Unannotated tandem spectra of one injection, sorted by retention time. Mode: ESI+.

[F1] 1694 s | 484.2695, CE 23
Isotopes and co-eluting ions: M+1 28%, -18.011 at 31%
61.038,"834"
105.109,"802"
110.976,"848"
138.082,"994"
179.105,"866"
210.206,"965"
240.161,"1000"
403.192,"842"

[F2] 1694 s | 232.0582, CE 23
59.090,"161"
113.977,"164"
220.199,"171"
232.058,"1000"

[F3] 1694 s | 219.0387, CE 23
73.945,"186"
83.058,"159"
143.825,"153"
195.135,"176"
199.840,"155"
203.085,"942"
208.927,"160"
219.038,"1000"

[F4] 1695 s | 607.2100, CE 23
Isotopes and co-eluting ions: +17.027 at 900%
94.045,"1000"
95.962,"857"
117.990,"894"
129.946,"849"
208.194,"995"
390.249,"800"

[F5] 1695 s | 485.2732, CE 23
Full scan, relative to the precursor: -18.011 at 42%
66.051,"539"
68.978,"587"
83.041,"642"
85.877,"563"
130.155,"649"
171.077,"558"
202.065,"1000"
289.994,"853"
452.894,"673"

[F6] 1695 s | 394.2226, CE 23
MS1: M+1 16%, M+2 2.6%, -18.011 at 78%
50.555,"812"
71.271,"963"
82.397,"1000"
92.817,"804"
107.070,"961"
112.376,"981"
112.443,"832"
121.226,"867"
137.539,"807"
153.055,"835"

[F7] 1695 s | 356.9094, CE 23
73.047,"1000"
91.058,"882"
110.108,"807"
118.915,"697"
184.073,"814"
217.008,"826"
282.823,"980"
287.006,"998"
321.914,"805"

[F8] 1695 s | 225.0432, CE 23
65.912,"458"
94.896,"420"
225.043,"1000"

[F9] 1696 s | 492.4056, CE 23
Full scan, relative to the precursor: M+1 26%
78.890,"826"
88.978,"993"
91.915,"1000"
104.886,"797"
108.026,"923"
163.121,"791"
272.726,"946"
440.655,"842"
472.699,"853"
488.415,"853"

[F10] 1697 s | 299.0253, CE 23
121.844,"944"
144.995,"1000"

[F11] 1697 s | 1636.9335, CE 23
169.186,"780"
175.003,"751"
274.953,"750"
353.219,"871"
418.277,"835"
525.209,"872"
721.979,"771"
791.511,"1000"
869.289,"886"
947.171,"912"

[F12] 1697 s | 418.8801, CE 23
67.041,"968"
100.051,"892"
148.177,"939"
238.129,"1000"
398.381,"972"

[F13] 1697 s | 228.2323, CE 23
50.154,"215"
78.598,"217"
85.878,"213"
100.393,"254"
114.742,"232"
127.736,"231"
128.941,"280"
149.364,"262"
228.232,"1000"

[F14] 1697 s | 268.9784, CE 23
74.019,"820"
75.883,"721"
76.109,"1000"
119.044,"874"
268.977,"884"

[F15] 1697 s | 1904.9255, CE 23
170.010,"1000"
236.888,"831"
244.408,"922"
596.793,"934"
700.135,"904"
1397.551,"943"
1739.791,"940"
1875.301,"956"

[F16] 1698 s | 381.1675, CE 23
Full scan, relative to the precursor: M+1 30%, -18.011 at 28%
152.056,"58"
162.880,"63"
256.317,"55"
282.183,"55"
337.214,"63"
343.113,"54"
381.167,"1000"

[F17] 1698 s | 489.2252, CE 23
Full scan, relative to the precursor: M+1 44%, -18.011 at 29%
84.927,"115"
102.032,"118"
156.827,"102"
259.897,"104"
480.452,"125"
489.225,"1000"

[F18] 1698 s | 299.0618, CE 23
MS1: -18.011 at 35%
60.357,"441"
72.227,"425"
94.459,"410"
161.413,"519"
180.424,"419"
200.506,"467"
202.090,"1000"
233.054,"576"
270.418,"483"
299.064,"501"

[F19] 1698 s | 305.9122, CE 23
63.081,"907"
63.690,"936"
68.188,"768"
69.885,"855"
77.226,"869"
87.217,"1000"
88.737,"859"
102.629,"985"
158.946,"755"
196.476,"920"

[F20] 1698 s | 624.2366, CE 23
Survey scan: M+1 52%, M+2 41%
66.005,"738"
95.943,"699"
116.878,"743"
188.008,"717"
202.936,"697"
295.100,"1000"
410.378,"789"
442.656,"812"
464.928,"694"

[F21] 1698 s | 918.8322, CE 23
291.747,"819"
295.125,"728"
325.115,"1000"
446.466,"786"
562.953,"878"
916.434,"683"

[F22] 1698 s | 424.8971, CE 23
59.155,"1000"
79.353,"834"
101.284,"927"
115.271,"957"
296.586,"942"

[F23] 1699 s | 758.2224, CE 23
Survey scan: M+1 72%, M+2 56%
225.043,"150"
239.095,"218"
281.051,"311"
299.062,"1000"
341.019,"142"
355.070,"434"
359.029,"392"
415.036,"401"
429.089,"672"
503.108,"518"

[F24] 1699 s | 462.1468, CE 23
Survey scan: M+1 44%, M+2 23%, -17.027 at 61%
139.103,"556"
146.065,"651"
202.066,"1000"
345.810,"600"

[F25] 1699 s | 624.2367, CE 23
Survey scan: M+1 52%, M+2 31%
73.793,"757"
88.425,"866"
88.978,"1000"
90.155,"874"
100.896,"872"
223.568,"857"
248.576,"835"

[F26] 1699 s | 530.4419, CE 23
65.016,"774"
237.996,"790"
411.929,"1000"
458.219,"853"
458.911,"971"

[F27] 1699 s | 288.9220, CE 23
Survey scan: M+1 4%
50.640,"483"
51.519,"501"
51.654,"484"
67.654,"565"
73.521,"543"
90.977,"1000"
144.480,"552"
152.787,"577"
152.891,"532"
220.934,"922"

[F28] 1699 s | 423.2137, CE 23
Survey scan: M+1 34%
73.905,"136"
78.897,"145"
88.071,"124"
111.992,"146"
198.935,"130"
306.947,"122"
385.267,"166"
401.463,"120"
423.213,"1000"

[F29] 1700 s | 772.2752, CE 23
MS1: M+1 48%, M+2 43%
80.948,"698"
107.967,"751"
171.137,"669"
202.089,"1000"
239.095,"599"
453.735,"608"
493.555,"699"
540.876,"771"
719.530,"735"
731.307,"741"

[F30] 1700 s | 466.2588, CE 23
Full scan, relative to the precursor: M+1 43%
117.947,"938"
371.448,"953"
442.019,"1000"

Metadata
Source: Homo sapiens
Instrument: Thermo Orbitrap Exploris 240
Run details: treatment: mock infection; material: cultured fibroblast cells; time: 24 hours post infection; strain: HFF-hTERT fibroblasts; infection status: Uninfected; chromatography: Reversed phase; Phenomenex Kinetex C18 (100 x 2.1mm,2.6um)
Study: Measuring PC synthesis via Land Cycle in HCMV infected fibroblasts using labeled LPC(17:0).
